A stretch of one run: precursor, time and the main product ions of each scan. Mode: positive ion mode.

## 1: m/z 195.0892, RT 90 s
82.0221 ... 22; 110.0683 ... 11; 123.0409 ... 18; 126.0625 ... 5; 128.0185 ... 18; 129.9782 ... 20; 132.0122 ... 19; 133.0833 ... 21
136.0418 ... 23; 136.0714 ... 47; 137.0685 ... 14; 154.0857 ... 9; 159.0651 ... 22; 167.0763 ... 19; 167.9743 ... 16; 171.0048 ... 15
171.9549 ... 16; 180.9641 ... 24; 187.0283 ... 17; 195.0873 ... 100

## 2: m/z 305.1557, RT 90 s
99.0806 ... 26; 118.0885 ... 25; 141.0158 ... 33; 155.0545 ... 27; 170.9918 ... 17; 181.0526 ... 26; 187.0908 ... 12; 199.0608 ... 19
213.1222 ... 17; 213.9821 ... 21; 217.7497 ... 9; 217.9903 ... 9; 242.1460 ... 21; 246.0781 ... 26; 248.1875 ... 31; 257.0656 ... 19
263.0717 ... 46; 276.1019 ... 15; 278.8934 ... 17; 283.0352 ... 23; 287.9559 ... 39; 288.1786 ... 17; 288.9181 ... 11; 294.8649 ... 30
301.0378 ... 12; 302.8928 ... 9; 303.1974 ... 17; 305.1517 ... 100

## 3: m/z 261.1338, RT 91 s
86.0933 ... 12; 124.0351 ... 14; 130.0530 ... 15; 132.1027 ... 31; 143.0793 ... 14; 143.1126 ... 13; 144.0917 ... 13; 170.0183 ... 8
180.0214 ... 11; 186.0915 ... 16; 188.0737 ... 11; 198.0999 ... 19; 198.1447 ... 13; 199.0579 ... 11; 201.1262 ... 14; 213.0844 ... 14
215.0185 ... 8; 215.1439 ... 9; 217.0773 ... 13; 219.0540 ... 12; 225.1419 ... 12; 230.0753 ... 11; 243.0222 ... 11; 243.2299 ... 14
244.1205 ... 6; 245.0998 ... 9; 254.9599 ... 16; 261.1373 ... 100

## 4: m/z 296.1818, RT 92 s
120.0835 ... 48; 121.0337 ... 47; 136.0742 ... 59; 137.1313 ... 48; 139.0515 ... 61; 149.0638 ... 47; 159.0077 ... 49; 164.9044 ... 45
166.0912 ... 52; 169.0839 ... 55; 182.0836 ... 47; 183.0967 ... 100; 186.0915 ... 17; 199.0635 ... 33; 202.1183 ... 56; 207.0714 ... 45
209.0039 ... 27; 233.0428 ... 23; 237.0076 ... 34; 253.2709 ... 41; 255.0393 ... 30; 257.0305 ... 36; 275.0194 ... 50; 294.2030 ... 31

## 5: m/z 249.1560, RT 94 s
136.0731 ... 100; 137.0730 ... 40; 138.0780 ... 31; 142.0183 ... 48; 143.1077 ... 23; 149.0224 ... 43; 154.0816 ... 44; 155.0667 ... 12
188.0898 ... 37; 191.0623 ... 41; 193.1949 ... 16; 208.9807 ... 33; 209.9848 ... 37; 216.0894 ... 39; 219.9698 ... 60; 220.9675 ... 29
225.8283 ... 9; 246.0528 ... 19

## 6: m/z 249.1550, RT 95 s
100.9891 ... 23; 120.0687 ... 18; 126.0934 ... 15; 136.0719 ... 100; 136.1249 ... 4; 137.0449 ... 14; 137.0705 ... 28; 154.0828 ... 21
154.8957 ... 7; 155.0789 ... 15; 157.0357 ... 22; 167.1068 ... 23; 169.9843 ... 13; 200.0432 ... 21; 203.0260 ... 15; 219.9695 ... 12
221.0824 ... 11; 225.9774 ... 9; 230.1713 ... 9; 231.1253 ... 15; 232.0752 ... 23; 235.0769 ... 19; 238.9544 ... 20; 239.0620 ... 9
249.1530 ... 43

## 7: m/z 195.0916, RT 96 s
84.9588 ... 41; 85.9383 ... 37; 92.9647 ... 29; 134.9978 ... 39; 135.0532 ... 29; 136.0722 ... 100; 137.0775 ... 38; 148.0168 ... 34
149.0610 ... 43; 162.9291 ... 66; 167.0888 ... 19; 168.0718 ... 53; 170.9628 ... 25; 171.1552 ... 39; 171.9493 ... 23; 176.0609 ... 58
176.9694 ... 45

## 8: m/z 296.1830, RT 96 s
120.0796 ... 18; 125.0953 ... 49; 145.9754 ... 26; 167.7987 ... 26; 182.0671 ... 18; 183.0971 ... 100; 184.1053 ... 57; 200.0628 ... 31
200.9072 ... 43; 214.0194 ... 43; 217.0750 ... 26; 217.9370 ... 37; 219.0300 ... 34; 224.1225 ... 28; 232.1055 ... 27; 234.1330 ... 38
235.0342 ... 35; 249.1586 ... 33; 253.1248 ... 29; 257.2428 ... 23; 261.1094 ... 37; 261.7619 ... 21; 275.2628 ... 26; 277.1393 ... 25
277.8646 ... 31; 278.1025 ... 34; 279.9461 ... 17; 285.9751 ... 30

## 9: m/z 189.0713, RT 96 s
84.9643 ... 47; 100.0444 ... 22; 100.0842 ... 41; 118.0688 ... 100; 125.0976 ... 36; 125.9862 ... 35; 143.9959 ... 67; 144.0747 ... 20
144.1038 ... 51; 145.0307 ... 24; 146.0570 ... 93; 147.0582 ... 34; 149.1144 ... 39; 159.9739 ... 46; 161.9638 ... 43; 161.9996 ... 36
167.9533 ... 33; 167.9781 ... 36; 170.0538 ... 45; 170.0776 ... 39; 172.9491 ... 36; 178.0606 ... 47; 189.0724 ... 39

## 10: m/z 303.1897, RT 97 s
116.0687 ... 45; 128.1035 ... 34; 137.0567 ... 46; 138.0639 ... 43; 143.1006 ... 43; 173.0094 ... 27; 173.0591 ... 44; 173.1036 ... 46
178.9691 ... 28; 188.1143 ... 42; 189.0807 ... 39; 191.0265 ... 33; 208.0650 ... 52; 221.1329 ... 30; 225.0701 ... 38; 231.0500 ... 34
234.0602 ... 36; 244.0301 ... 48; 261.0326 ... 34; 262.1032 ... 33; 263.0793 ... 38; 273.1498 ... 45; 276.0354 ... 32; 280.8985 ... 31
281.0584 ... 37; 287.0757 ... 34; 301.1761 ... 29; 303.1910 ... 100

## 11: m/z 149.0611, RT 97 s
84.9589 ... 30; 91.0504 ... 38; 104.0059 ... 43; 105.0648 ... 61; 126.9633 ... 48; 130.9657 ... 35; 132.0002 ... 100; 146.0356 ... 44
149.0594 ... 70

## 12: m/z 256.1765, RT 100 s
89.0697 ... 39; 111.0863 ... 51; 125.8794 ... 5; 133.0901 ... 32; 151.0996 ... 50; 164.1114 ... 31; 166.1038 ... 42; 177.1178 ... 30
187.0934 ... 38; 195.0701 ... 43; 217.0695 ... 36; 229.9938 ... 35; 231.9121 ... 36; 234.0695 ... 55; 238.7889 ... 61; 239.0624 ... 32
239.1518 ... 100; 239.9515 ... 50; 240.1513 ... 35; 240.2379 ... 15; 252.9640 ... 47

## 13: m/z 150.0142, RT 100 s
99.0054 ... 32; 132.0004 ... 41; 139.9131 ... 36; 140.0354 ... 33; 150.0136 ... 100

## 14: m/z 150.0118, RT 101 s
88.0185 ... 34; 93.0224 ... 43; 100.0267 ... 32; 105.0710 ... 48; 107.0795 ... 26; 109.0322 ... 46; 110.0066 ... 32; 113.9625 ... 32
117.0152 ... 34; 117.9978 ... 31; 122.0199 ... 37; 126.0847 ... 30; 127.0173 ... 52; 132.0100 ... 51; 146.0286 ... 43; 150.0125 ... 100

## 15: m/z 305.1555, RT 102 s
97.9481 ... 18; 102.0668 ... 15; 111.0527 ... 15; 116.1159 ... 18; 120.0820 ... 25; 130.0824 ... 20; 133.0327 ... 16; 139.0444 ... 13
174.0911 ... 17; 184.1387 ... 18; 186.0155 ... 18; 217.0344 ... 14; 224.1645 ... 15; 240.1548 ... 14; 246.0654 ... 13; 258.1279 ... 13
259.0466 ... 19; 259.0901 ... 16; 264.0767 ... 14; 277.0713 ... 14; 281.9024 ... 19; 284.0191 ... 20; 285.2399 ... 15; 286.0193 ... 15
288.0940 ... 15; 298.1130 ... 14; 303.2094 ... 20; 305.1564 ... 100

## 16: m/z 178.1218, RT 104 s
115.9767 ... 45; 117.9481 ... 62; 119.0517 ... 65; 131.0386 ... 65; 136.0695 ... 54; 138.0126 ... 47; 142.0942 ... 58; 144.0367 ... 79
148.0340 ... 68; 150.0131 ... 100; 155.0445 ... 73; 155.9989 ... 53; 159.9666 ... 47; 160.0269 ... 73; 160.9890 ... 51

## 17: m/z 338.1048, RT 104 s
84.0781 ... 79; 137.0591 ... 78; 139.0468 ... 95; 140.9992 ... 66; 146.0526 ... 62; 151.0898 ... 72; 184.0092 ... 46; 190.9964 ... 44
196.9655 ... 59; 204.9997 ... 56; 209.9994 ... 57; 212.1046 ... 43; 220.9262 ... 56; 227.0968 ... 48; 231.0683 ... 59; 258.0800 ... 48
270.8943 ... 52; 271.0743 ... 62; 277.1432 ... 66; 279.1602 ... 78; 280.0231 ... 44; 283.1186 ... 48; 291.0573 ... 62; 295.0081 ... 50
295.0422 ... 66; 320.1285 ... 100; 321.2463 ... 68; 338.1046 ... 55

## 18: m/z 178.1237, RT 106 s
105.0363 ... 18; 113.9603 ... 44; 115.9745 ... 59; 118.9454 ... 59; 119.0430 ... 49; 128.9444 ... 50; 129.0054 ... 45; 132.0047 ... 52
136.0718 ... 80; 139.0397 ... 49; 147.0320 ... 38; 158.9625 ... 39; 178.1226 ... 100

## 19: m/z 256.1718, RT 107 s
85.1039 ... 17; 89.0596 ... 23; 95.0329 ... 20; 106.0288 ... 26; 106.9458 ... 26; 111.0800 ... 14; 133.0833 ... 21; 134.0919 ... 18
140.0637 ... 14; 147.1140 ... 12; 151.0968 ... 20; 167.1380 ... 16; 177.1142 ... 22; 181.0818 ... 22; 185.1517 ... 22; 193.1095 ... 17
196.0989 ... 13; 211.1418 ... 14; 214.0199 ... 18; 219.0688 ... 15; 219.2130 ... 16; 237.1852 ... 13; 237.2097 ... 15; 238.2272 ... 12
238.8843 ... 19; 239.1483 ... 100; 239.2132 ... 19; 240.1564 ... 39

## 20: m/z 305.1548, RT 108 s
98.0582 ... 22; 107.0691 ... 17; 113.1300 ... 17; 116.0752 ... 19; 132.0783 ... 17; 137.0568 ... 28; 146.0849 ... 18; 172.1060 ... 22
187.0853 ... 21; 193.1204 ... 16; 199.0606 ... 16; 201.0231 ... 17; 221.0267 ... 19; 221.9675 ... 12; 225.1090 ... 14; 242.0067 ... 16
246.1621 ... 12; 247.1674 ... 12; 259.0293 ... 17; 263.1342 ... 12; 273.0580 ... 17; 275.0918 ... 16; 277.0714 ... 14; 279.0128 ... 21
281.0319 ... 12; 283.0350 ... 14; 286.0630 ... 18; 305.1573 ... 100

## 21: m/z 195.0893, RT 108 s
108.0711 ... 23; 113.9667 ... 17; 123.8890 ... 22; 130.9635 ... 16; 135.0439 ... 21; 136.0737 ... 41; 150.0604 ... 15; 151.0068 ... 18
153.0903 ... 33; 154.0831 ... 18; 166.0423 ... 18; 178.1776 ... 6; 178.9985 ... 12; 182.1425 ... 3; 195.0863 ... 100

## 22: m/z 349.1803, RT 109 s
104.8815 ... 22; 131.0022 ... 39; 154.1275 ... 38; 182.0701 ... 40; 183.1150 ... 24; 201.0992 ... 38; 212.1017 ... 21; 225.0165 ... 16
231.0773 ... 38; 237.0718 ... 25; 259.0325 ... 41; 261.8942 ... 15; 275.2534 ... 38; 276.0191 ... 27; 284.0861 ... 36; 290.1931 ... 8
303.0552 ... 15; 305.0483 ... 38; 326.9220 ... 28; 328.9956 ... 41; 342.8656 ... 15; 349.1841 ... 100

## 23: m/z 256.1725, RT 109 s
88.0333 ... 12; 89.0640 ... 12; 97.0666 ... 17; 114.0939 ... 19; 125.0576 ... 12; 131.9389 ... 27; 133.0824 ... 20; 144.0199 ... 19
151.1019 ... 15; 153.1111 ... 14; 155.1334 ... 14; 168.0100 ... 17; 177.1203 ... 13; 181.1056 ... 12; 183.8014 ... 13; 186.1156 ... 15
192.9987 ... 13; 195.1032 ... 21; 197.0012 ... 19; 230.0177 ... 19; 231.0862 ... 18; 237.9998 ... 15; 239.1493 ... 100; 240.1572 ... 40
244.0859 ... 17; 248.9612 ... 15; 250.0350 ... 12; 253.0491 ... 11

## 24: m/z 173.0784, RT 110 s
84.9644 ... 10; 114.0917 ... 100; 115.1005 ... 26; 122.0196 ... 29; 125.9841 ... 25; 127.0663 ... 35; 128.1037 ... 34; 137.0590 ... 26
143.9960 ... 28; 146.0596 ... 35; 149.9337 ... 22; 150.0095 ... 86; 150.1163 ... 26; 155.0740 ... 43; 155.1012 ... 32; 156.0981 ... 22
160.0041 ... 29; 160.2104 ... 11; 163.0206 ... 51; 165.8910 ... 29; 173.0755 ... 35

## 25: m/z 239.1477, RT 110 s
81.0759 ... 18; 89.0577 ... 74; 90.0610 ... 14; 107.0464 ... 16; 121.0379 ... 15; 125.0576 ... 14; 133.0829 ... 100; 134.0843 ... 19
139.0513 ... 16; 142.0537 ... 22; 151.0923 ... 18; 159.0576 ... 17; 167.1043 ... 18; 181.0842 ... 20; 195.1255 ... 19; 195.7869 ... 17
201.0398 ... 19; 202.0332 ... 15; 203.0857 ... 14; 206.0540 ... 17; 207.0760 ... 18; 214.9453 ... 14; 215.0036 ... 22; 216.9171 ... 15
221.0974 ... 20; 222.1124 ... 16; 228.1612 ... 14; 239.1460 ... 91

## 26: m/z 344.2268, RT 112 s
105.0303 ... 37; 129.0529 ... 47; 133.0825 ... 60; 136.0765 ... 32; 139.0539 ... 47; 155.1089 ... 46; 163.0708 ... 75; 164.0707 ... 37
172.9442 ... 61; 177.1020 ... 54; 196.9377 ... 40; 202.0307 ... 37; 213.0438 ... 34; 215.1337 ... 79; 251.0517 ... 35; 251.1210 ... 51
263.0763 ... 43; 264.8979 ... 32; 275.0425 ... 43; 276.1447 ... 41; 287.0773 ... 39; 300.1141 ... 52; 301.7487 ... 37; 327.1982 ... 100
328.2086 ... 43; 329.9591 ... 37; 341.9829 ... 49; 342.1079 ... 45

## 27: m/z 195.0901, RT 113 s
77.0796 ... 81; 89.0585 ... 83; 114.1281 ... 76; 121.9584 ... 32; 130.0552 ... 49; 135.0484 ... 72; 135.0720 ... 64; 136.0766 ... 61
136.1067 ... 63; 138.0664 ... 74; 144.0941 ... 50; 152.0713 ... 100; 170.9631 ... 76; 172.9521 ... 40

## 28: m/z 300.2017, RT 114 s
110.8895 ... 16; 112.0817 ... 27; 133.0827 ... 42; 137.1361 ... 13; 156.9963 ... 15; 167.1406 ... 18; 170.0133 ... 17; 185.0707 ... 18
196.0600 ... 19; 199.1534 ... 21; 211.0957 ... 12; 213.0845 ... 20; 213.1397 ... 14; 220.9944 ... 16; 221.0210 ... 17; 239.2317 ... 18
240.0564 ... 17; 267.0833 ... 16; 268.0621 ... 21; 274.0611 ... 14; 283.1735 ... 100; 284.1467 ... 17; 284.1768 ... 18; 285.9961 ... 14
286.1238 ... 24; 293.9338 ... 20; 298.1339 ... 20; 300.2046 ... 28

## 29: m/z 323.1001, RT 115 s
133.0993 ... 36; 164.1089 ... 40; 166.0910 ... 49; 181.0497 ... 41; 188.0082 ... 41; 194.1329 ... 35; 195.0036 ... 37; 197.0939 ... 36
207.0508 ... 61; 215.1613 ... 36; 232.9032 ... 36; 233.0669 ... 59; 242.0253 ... 46; 251.0727 ... 37; 265.9148 ... 39; 275.0688 ... 40
276.9513 ... 42; 277.0274 ... 44; 277.0977 ... 100; 278.9099 ... 35; 279.7339 ... 43; 287.1030 ... 42; 295.0997 ... 63; 299.1402 ... 38
305.1457 ... 49; 306.0005 ... 46; 307.1387 ... 39; 323.0996 ... 91

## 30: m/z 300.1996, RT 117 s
111.0783 ... 25; 133.0948 ... 20; 136.1160 ... 27; 153.0584 ... 18; 167.0891 ... 17; 169.0632 ... 27; 177.0624 ... 19; 177.1089 ... 18
182.9538 ... 24; 188.0873 ... 19; 192.0970 ... 24; 195.1193 ... 35; 197.0800 ... 18; 198.0132 ... 18; 201.0373 ... 22; 222.1216 ... 18
225.1121 ... 22; 239.0932 ... 20; 240.2566 ... 18; 247.0644 ... 33; 257.2444 ... 20; 261.0072 ... 25; 261.0554 ... 24; 276.0027 ... 20
283.1729 ... 100; 284.1759 ... 21; 285.2031 ... 22; 292.0758 ... 22

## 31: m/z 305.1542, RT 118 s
95.0502 ... 5; 101.0631 ... 4; 146.0827 ... 7; 146.1030 ... 7; 152.0344 ... 5; 160.0646 ... 8; 162.0374 ... 5; 170.1245 ... 5
171.0670 ... 5; 177.0660 ... 6; 182.1157 ... 5; 194.1078 ... 7; 199.0297 ... 5; 210.9799 ... 8; 216.8645 ... 5; 227.0068 ... 5
234.0390 ... 4; 235.0925 ... 5; 245.0741 ... 4; 245.9063 ... 6; 246.1681 ... 10; 262.1697 ... 6; 268.1105 ... 6; 274.1595 ... 5
278.0472 ... 6; 286.1436 ... 5; 303.1832 ... 5; 305.1580 ... 100

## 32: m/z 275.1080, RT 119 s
107.0731 ... 71; 111.0820 ... 83; 116.0360 ... 67; 116.0644 ... 53; 124.8777 ... 59; 141.0935 ... 68; 161.0721 ... 57; 162.0145 ... 58
162.0366 ... 45; 167.0709 ... 73; 174.0647 ... 45; 184.0765 ... 50; 193.0705 ... 43; 197.0736 ... 59; 202.0812 ... 100; 214.1155 ... 34
214.9104 ... 29; 216.9727 ... 48; 230.1534 ... 35; 231.1255 ... 53; 235.0984 ... 58; 242.0776 ... 41; 242.1487 ... 38; 245.1150 ... 43
257.1576 ... 45; 257.2022 ... 43; 258.0797 ... 61; 259.1091 ... 58

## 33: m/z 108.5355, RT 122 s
81.0653 ... 29; 97.5138 ... 47; 98.5134 ... 100; 99.2805 ... 16

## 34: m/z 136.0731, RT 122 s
89.0453 ... 37; 119.0691 ... 34; 124.0284 ... 45; 136.0749 ... 100

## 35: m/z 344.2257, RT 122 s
86.1025 ... 38; 95.0483 ... 31; 120.0624 ... 35; 122.0440 ... 34; 133.0854 ... 32; 147.0464 ... 44; 161.0975 ... 30; 163.0709 ... 29
177.1046 ... 35; 183.0989 ... 39; 187.0771 ... 32; 228.1495 ... 34; 235.0773 ... 41; 256.1134 ... 44; 263.1762 ... 42; 272.0046 ... 42
283.1856 ... 30; 299.9935 ... 39; 305.1005 ... 36; 307.1421 ... 37; 310.2296 ... 36; 320.0503 ... 46; 320.1143 ... 30; 325.1095 ... 28
327.2022 ... 100; 328.1921 ... 39; 329.1291 ... 38; 330.8118 ... 36

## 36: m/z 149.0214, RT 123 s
78.0881 ... 25; 112.0311 ... 29; 113.9582 ... 35; 122.0176 ... 41; 130.0031 ... 32; 130.9613 ... 31; 132.0053 ... 74; 135.0465 ... 46
144.9591 ... 49; 149.0228 ... 100

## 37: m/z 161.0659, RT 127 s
87.9942 ... 36; 98.9757 ... 33; 113.9667 ... 38; 114.0855 ... 30; 115.9959 ... 16; 116.9764 ... 33; 117.0366 ... 35; 117.9826 ... 26
122.0505 ... 36; 125.0599 ... 28; 129.0370 ... 40; 131.9709 ... 22; 136.0648 ... 41; 137.9869 ... 42; 138.9998 ... 24; 139.0327 ... 39
141.9543 ... 30; 143.0721 ... 100; 143.9937 ... 38; 144.9878 ... 22; 145.1218 ... 25; 161.0684 ... 77

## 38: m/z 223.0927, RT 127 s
108.0774 ... 15; 119.0474 ... 11; 122.1033 ... 16; 123.0806 ... 16; 149.0905 ... 12; 155.1114 ... 12; 159.9491 ... 14; 162.1236 ... 12
163.0285 ... 15; 165.0858 ... 15; 165.1215 ... 11; 177.9788 ... 11; 179.0917 ... 13; 181.1032 ... 19; 183.9878 ... 13; 187.1452 ... 16
193.0764 ... 13; 198.0552 ... 20; 201.9798 ... 12; 204.1441 ... 15; 206.0201 ... 9; 209.0011 ... 11; 214.9923 ... 13; 215.0535 ... 17
216.1072 ... 19; 223.0911 ... 100

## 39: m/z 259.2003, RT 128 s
93.0665 ... 40; 104.0831 ... 65; 118.0475 ... 51; 119.0865 ... 36; 129.0597 ... 41; 145.0981 ... 59; 146.0454 ... 40; 156.1382 ... 100
157.1532 ... 67; 169.0814 ... 52; 181.0765 ... 61; 189.0892 ... 29; 199.0187 ... 35; 199.0439 ... 34; 199.0916 ... 38; 199.1449 ... 39
199.1814 ... 47; 199.9958 ... 37; 200.2348 ... 43; 215.0506 ... 50; 217.9580 ... 31; 231.0594 ... 43; 239.0595 ... 51; 243.1338 ... 57
244.0988 ... 11

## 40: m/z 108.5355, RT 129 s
87.0050 ... 81; 98.0110 ... 76; 100.9633 ... 100; 107.0259 ... 85

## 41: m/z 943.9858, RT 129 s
241.0737 ... 19; 248.0902 ... 27; 362.3870 ... 28; 432.4052 ... 32; 439.9071 ... 37; 498.0875 ... 23; 505.2113 ... 29; 526.8906 ... 33
531.1016 ... 28; 587.5084 ... 30; 598.7012 ... 27; 655.1094 ... 20; 665.0584 ... 22; 669.1196 ... 22; 745.1010 ... 34; 753.8792 ... 25
756.1843 ... 27; 782.5785 ... 20; 787.7142 ... 25; 796.1052 ... 26; 803.0811 ... 23; 843.9977 ... 25; 844.1190 ... 35; 850.2000 ... 25
862.9997 ... 25; 864.5655 ... 26; 935.9282 ... 21; 943.9924 ... 100

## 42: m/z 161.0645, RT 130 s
95.0424 ... 26; 97.9676 ... 26; 97.9940 ... 34; 100.1101 ... 29; 113.0390 ... 44; 120.9482 ... 33; 125.9841 ... 27; 137.9872 ... 32
138.0428 ... 40; 139.0536 ... 32; 141.9566 ... 21; 143.0764 ... 25; 143.9936 ... 36; 144.0700 ... 32; 145.0164 ... 19; 146.0356 ... 24
148.0604 ... 30; 161.0653 ... 100

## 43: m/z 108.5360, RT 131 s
77.0219 ... 100; 98.0030 ... 85; 98.0168 ... 80

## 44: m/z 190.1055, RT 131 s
76.0411 ... 37; 83.0495 ... 49; 95.0870 ... 43; 97.9499 ... 54; 112.0162 ... 57; 118.0840 ... 24; 125.9815 ... 45; 126.1002 ... 37
130.1162 ... 54; 143.9912 ... 48; 144.1052 ... 100; 144.9996 ... 58; 146.0596 ... 57; 149.9406 ... 37; 150.0067 ... 37; 151.0799 ... 70
160.0519 ... 40; 162.0001 ... 45; 166.0395 ... 55; 167.9749 ... 94; 168.0311 ... 47; 172.1658 ... 50; 173.0093 ... 43; 173.1009 ... 82
181.0226 ... 50; 185.0459 ... 47; 187.0361 ... 63; 190.1090 ... 77

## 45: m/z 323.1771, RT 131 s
114.0876 ... 38; 133.0853 ... 49; 166.0498 ... 31; 175.0969 ... 40; 201.0285 ... 42; 203.8739 ... 13; 205.0678 ... 46; 210.1057 ... 41
222.9753 ... 46; 223.0822 ... 34; 224.9924 ... 47; 241.0456 ... 39; 245.0558 ... 30; 245.0901 ... 14; 260.9971 ... 47; 264.0667 ... 23
271.9911 ... 34; 279.0390 ... 46; 280.1758 ... 100; 293.0580 ... 34; 299.9896 ... 47; 302.0314 ... 39; 303.1241 ... 37; 305.1035 ... 46
314.9669 ... 35; 321.1148 ... 27; 323.1799 ... 49

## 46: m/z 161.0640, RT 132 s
83.0261 ... 17; 83.0822 ... 20; 97.9688 ... 19; 98.9777 ... 17; 114.0962 ... 23; 116.0773 ... 14; 116.9657 ... 22; 117.0646 ... 22
120.0994 ... 19; 125.9866 ... 21; 126.0400 ... 22; 131.9733 ... 5; 139.0514 ... 21; 143.0712 ... 19; 143.9974 ... 38; 144.0582 ... 25
148.0557 ... 23; 161.0643 ... 100

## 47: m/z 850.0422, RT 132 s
177.9893 ... 27; 223.1382 ... 36; 236.9677 ... 30; 245.9189 ... 33; 250.9130 ... 31; 261.1034 ... 44; 266.9303 ... 31; 287.8578 ... 32
290.1220 ... 28; 376.0997 ... 29; 384.9720 ... 31; 413.9996 ... 35; 418.3957 ... 100; 421.9448 ... 35; 431.9588 ... 33; 453.1174 ... 40
513.5516 ... 28; 530.1627 ... 39; 561.0330 ... 35; 573.5467 ... 38; 603.6043 ... 36; 609.6019 ... 35; 620.5961 ... 40; 695.9999 ... 29
698.0677 ... 36; 781.0331 ... 39; 808.0029 ... 90; 850.0486 ... 31

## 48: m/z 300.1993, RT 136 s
89.0611 ... 50; 90.0593 ... 15; 99.0470 ... 15; 114.0877 ... 16; 133.0854 ... 24; 157.0709 ... 13; 157.1357 ... 14; 185.0787 ... 14
194.0526 ... 12; 194.1052 ... 13; 206.0143 ... 13; 211.9397 ... 16; 213.0496 ... 18; 223.0766 ... 17; 239.1559 ... 19; 243.1338 ... 15
245.2274 ... 14; 248.0747 ... 14; 256.0275 ... 13; 257.1006 ... 15; 257.2412 ... 13; 268.0586 ... 18; 268.1921 ... 12; 283.1737 ... 100
283.2224 ... 12; 283.2492 ... 16; 284.1835 ... 13; 300.1992 ... 16

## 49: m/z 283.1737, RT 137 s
89.0620 ... 100; 97.1011 ... 41; 103.9452 ... 24; 107.0568 ... 30; 111.1241 ... 35; 133.0848 ... 81; 134.0850 ... 27; 135.1228 ... 28
137.1034 ... 31; 139.1031 ... 27; 159.0654 ... 29; 160.0748 ... 34; 169.0374 ... 28; 177.1092 ... 27; 195.1147 ... 27; 203.9339 ... 31
215.0360 ... 25; 218.0872 ... 26; 223.0921 ... 37; 224.0903 ... 28; 236.7843 ... 26; 241.9574 ... 26; 247.2332 ... 32; 248.9898 ... 38
266.1419 ... 27; 279.0329 ... 30; 281.1155 ... 40; 283.1768 ... 94

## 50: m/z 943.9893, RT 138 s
265.0469 ... 18; 289.9428 ... 14; 300.0866 ... 17; 317.1197 ... 16; 330.0495 ... 31; 433.9446 ... 21; 467.1465 ... 14; 524.0703 ... 16
589.0854 ... 21; 615.6741 ... 35; 629.0090 ... 24; 637.9248 ... 22; 679.0553 ... 30; 701.5285 ... 19; 707.6494 ... 30; 714.5778 ... 18
723.0306 ... 22; 770.9830 ... 18; 772.1039 ... 17; 772.2807 ... 19; 779.0129 ... 17; 786.6494 ... 29; 794.0374 ... 25; 796.1394 ... 17
827.9740 ... 31; 841.7878 ... 18; 903.0421 ... 23; 943.9940 ... 100

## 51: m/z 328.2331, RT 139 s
89.0625 ... 30; 133.0855 ... 31; 136.0812 ... 23; 151.0435 ... 24; 177.1073 ... 31; 181.0149 ... 25; 190.1019 ... 27; 220.2118 ... 23
221.1420 ... 23; 224.9958 ... 27; 235.0561 ... 26; 236.0812 ... 24; 239.1424 ... 22; 261.0054 ... 26; 263.1569 ... 26; 266.1516 ... 26
271.1759 ... 28; 281.1614 ... 30; 283.1716 ... 100; 284.1848 ... 33; 289.0194 ... 30; 293.1060 ... 35; 296.0539 ... 25; 302.0284 ... 23
311.2669 ... 24; 320.3555 ... 28; 326.1675 ... 28; 326.2216 ... 24

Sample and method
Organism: Homo sapiens
MS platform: maXis
Method: C18 reverse phase, ESI positive, maXis Impact HD
Material: skin swab, palm
Clinical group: healthy
Extract: ethanol-water (1:1)
Data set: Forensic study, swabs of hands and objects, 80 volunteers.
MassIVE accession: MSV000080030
